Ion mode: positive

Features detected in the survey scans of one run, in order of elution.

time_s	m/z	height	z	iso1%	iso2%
1017	663.601	3.1e1	-	-	-
1017	748.695	1.6e1	-	-	-
1017	636.588	6.7e1	-	-	-
1017	582.549	6.2e1	-	-	-
1017	554.532	5.4e1	-	-	-
1017	265.955	5.3e1	-	-	-
1017	704.639	3.0e1	-	-	-
1017	535.462	2.4e1	-	-	-
1017	570.426	1.9e1	-	-	-
1018	567.514	3.5e1	-	-	-
1018	144.983	3.3e1	-	-	-
1018	182.192	2.9e1	-	-	-
1018	668.574	2.5e1	-	-	-
1018	707.640	1.8e1	-	-	-
1018	708.670	1.7e1	-	-	-
1018	185.114	1.2e1	-	-	-
1018	607.548	4.3e1	-	-	-
1018	549.477	3.5e1	-	-	-
1018	545.428	2.6e1	-	-	-
1018	728.638	2.4e1	-	-	-
1018	573.479	2.3e1	-	-	-
1018	541.523	1.9e1	-	-	-
1019	959.481	3.9e1	-	-	-
1019	561.481	3.4e1	-	-	-
1019	690.637	2.8e1	-	-	-
1019	769.560	2.0e1	-	-	-
1019	392.271	1.3e1	-	-	-
1019	360.310	4.7e1	-	-	-
1019	602.517	4.2e1	-	-	-
1019	597.578	3.4e1	-	-	-
1019	659.591	2.9e1	-	-	-
1019	593.365	2.5e1	-	-	-
1019	414.256	2.2e1	-	-	-
1020	550.501	4.3e1	-	-	-
1020	575.485	3.0e1	-	-	-
1020	322.306	2.6e1	-	-	-
1020	575.367	1.7e1	-	-	-
1020	621.382	3.1e1	-	-	-
1021	638.613	4.5e1	-	-	-
1021	228.194	4.5e1	-	-	-
1021	959.499	4.5e1	-	-	-
1021	717.653	2.0e1	-	-	-
1021	821.488	1.8e1	-	-	-
1021	699.595	1.4e1	-	-	-
1021	568.544	6.8e1	-	-	-
1021	312.309	5.3e1	-	-	-
1021	645.567	3.1e1	-	-	-
1021	611.580	2.8e1	-	-	-
1021	457.289	2.0e1	-	-	-
1022	658.587	4.8e1	-	-	-
1022	700.619	3.8e1	-	-	-
1022	694.639	3.6e1	-	-	-
1022	732.685	2.6e1	-	-	-
1022	648.601	6.4e1	-	-	-
1022	538.495	5.2e1	-	-	-
1022	591.517	4.3e1	-	-	-
1022	571.457	2.1e1	-	-	-
1022	734.709	1.7e1	-	-	-
1023	229.135	3.8e1	-	-	-
1023	789.455	3.4e1	-	-	-
1023	523.463	3.1e1	-	-	-
1023	583.555	2.9e1	-	-	-
1023	641.546	2.2e1	-	-	-
1023	259.145	1.4e1	-	-	-
1023	562.490	6.2e1	1	58	-
1023	644.568	5.3e1	-	-	-
1023	661.608	3.4e1	-	-	-
1023	496.441	2.9e1	-	-	-
1023	960.494	2.8e1	1	51	-
1023	730.638	2.7e1	-	-	-
1023	511.465	2.2e1	-	-	-
1023	186.146	1.6e1	-	-	-
1023	301.136	1.4e1	-	-	-
1024	550.493	6.4e1	-	-	-
1024	581.532	5.8e1	-	-	-
1024	588.510	5.8e1	-	-	-
1024	574.491	4.3e1	-	-	-
1024	605.534	4.3e1	-	-	-
1024	600.502	3.6e1	-	-	-
1024	649.604	3.6e1	-	-	-
1024	546.460	3.5e1	-	-	-
1024	720.675	3.3e1	-	-	-
1024	520.453	3.1e1	-	-	-
1024	707.444	1.6e1	-	-	-
1024	634.572	7.6e1	-	-	-
1024	686.606	3.9e1	-	-	-
1024	512.485	3.8e1	-	-	-
1024	718.662	3.1e1	-	-	-
1024	487.341	2.5e1	-	-	-
1024	768.666	1.4e1	-	-	-
1024	124.094	1.3e1	-	-	-
1025	616.523	5.7e1	-	-	-
1025	621.563	5.2e1	-	-	-
1025	522.470	5.1e1	-	-	-
1025	614.517	4.5e1	-	-	-
1025	631.546	4.1e1	-	-	-
1025	561.472	3.8e1	-	-	-
1025	498.463	3.5e1	-	-	-
1025	537.485	3.3e1	-	-	-
1025	102.132	3.2e1	-	-	-
1025	528.507	2.5e1	-	-	-
1025	494.450	2.3e1	-	-	-
1025	552.511	7.3e1	-	-	-
1025	664.628	6.2e1	-	-	-
1025	658.571	5.8e1	-	-	-
1025	656.553	4.3e1	-	-	-
1025	549.474	4.0e1	-	-	-
1025	508.460	3.3e1	-	-	-
1025	726.625	2.4e1	-	-	-
1026	664.414	7.6e1	-	-	-
1026	644.557	6.1e1	-	-	-
1026	688.606	6.0e1	-	-	-
1026	599.489	3.8e1	-	-	-
1026	859.540	3.8e1	-	-	-
1026	539.499	3.7e1	-	-	-
1026	558.453	3.5e1	-	-	-
1026	573.478	2.6e1	-	-	-
1026	758.728	1.7e1	-	-	-
1026	559.340	1.4e1	-	-	-
1026	664.404	5.6e1	-	-	-
1026	595.549	5.4e1	-	-	-
1026	747.470	5.4e1	1	51	-
1026	522.462	4.8e1	-	-	-
1026	684.579	4.3e1	-	-	-
1026	677.634	3.0e1	-	-	-
1026	542.517	2.5e1	-	-	-
1026	557.443	1.5e1	-	-	-
1027	687.393	7.0e1	-	-	-
1027	702.635	4.2e1	-	-	-
1027	537.472	3.9e1	-	-	-
1027	129.991	3.9e1	-	-	-
1027	569.539	3.1e1	-	-	-
1027	1103.655	2.8e1	1	104	-
1027	498.861	2.5e1	-	-	-
1027	414.254	2.4e1	-	-	-
1027	500.470	1.9e1	-	-	-
1027	482.451	1.9e1	-	-	-
1027	102.096	1.4e1	-	-	-
1027	554.526	6.3e1	-	-	-
1027	567.526	4.9e1	-	-	-
1027	700.609	3.7e1	-	-	-
1027	304.962	3.4e1	-	-	-
1027	544.437	2.3e1	-	-	-
1027	525.473	2.2e1	-	-	-
1028	593.536	6.2e1	-	-	-
1028	647.570	5.2e1	-	-	-
1028	615.499	3.4e1	-	-	-
1028	518.439	2.6e1	-	-	-
1028	524.479	5.0e1	-	-	-
1028	637.590	4.1e1	-	-	-
1028	597.564	3.6e1	-	-	-
1028	519.429	2.0e1	-	-	-
1028	495.437	1.9e1	-	-	-
1029	672.589	5.2e1	1	67	-
1029	600.509	4.4e1	-	-	-
1029	617.533	3.7e1	-	-	-
1029	547.450	2.5e1	-	-	-
1029	691.101	1.1e1	-	-	-
1029	568.531	7.5e1	-	-	-
1029	660.588	7.1e1	-	-	-
1029	630.549	6.7e1	-	-	-
1029	536.481	5.3e1	-	-	-
1029	702.646	3.9e1	-	-	-
1029	716.642	3.5e1	-	-	-
1029	585.471	2.7e1	-	-	-
1029	575.377	2.4e1	-	-	-
1029	571.438	2.1e1	-	-	-
1029	217.101	2.0e1	-	-	-
1029	653.521	1.7e1	-	-	-
1030	552.506	7.6e1	-	-	-
1030	684.155	6.3e1	1	50	-
1030	579.530	5.9e1	-	-	-
1030	548.482	5.5e1	-	-	-
1030	698.164	3.0e1	-	-	-
1030	698.618	3.0e1	-	-	-
1030	146.981	2.8e1	-	-	-
1030	393.276	1.4e1	-	-	-
1030	562.494	6.8e1	-	-	-
1030	538.496	6.7e1	-	-	-
1030	677.626	3.7e1	-	-	-
1030	661.606	3.2e1	-	-	-
1030	747.701	1.2e1	-	-	-
1031	624.591	6.8e1	-	-	-
1031	607.554	5.8e1	-	-	-
1031	129.991	4.8e1	-	-	-
1031	589.497	4.4e1	-	-	-
1031	555.517	3.3e1	-	-	-
1031	498.464	2.7e1	-	-	-
1031	746.715	2.2e1	-	-	-
1031	699.181	2.2e1	-	-	-
1031	527.509	2.1e1	-	-	-
1031	899.620	1.5e1	-	-	-
1031	560.480	5.1e1	-	-	-
1031	654.563	4.8e1	-	-	-
1031	704.651	4.4e1	-	-	-
1031	661.584	3.8e1	-	-	-
1031	707.654	2.5e1	-	-	-
1031	494.440	2.3e1	-	-	-
1031	576.364	1.2e1	-	-	-
1032	443.300	5.1e1	-	-	-
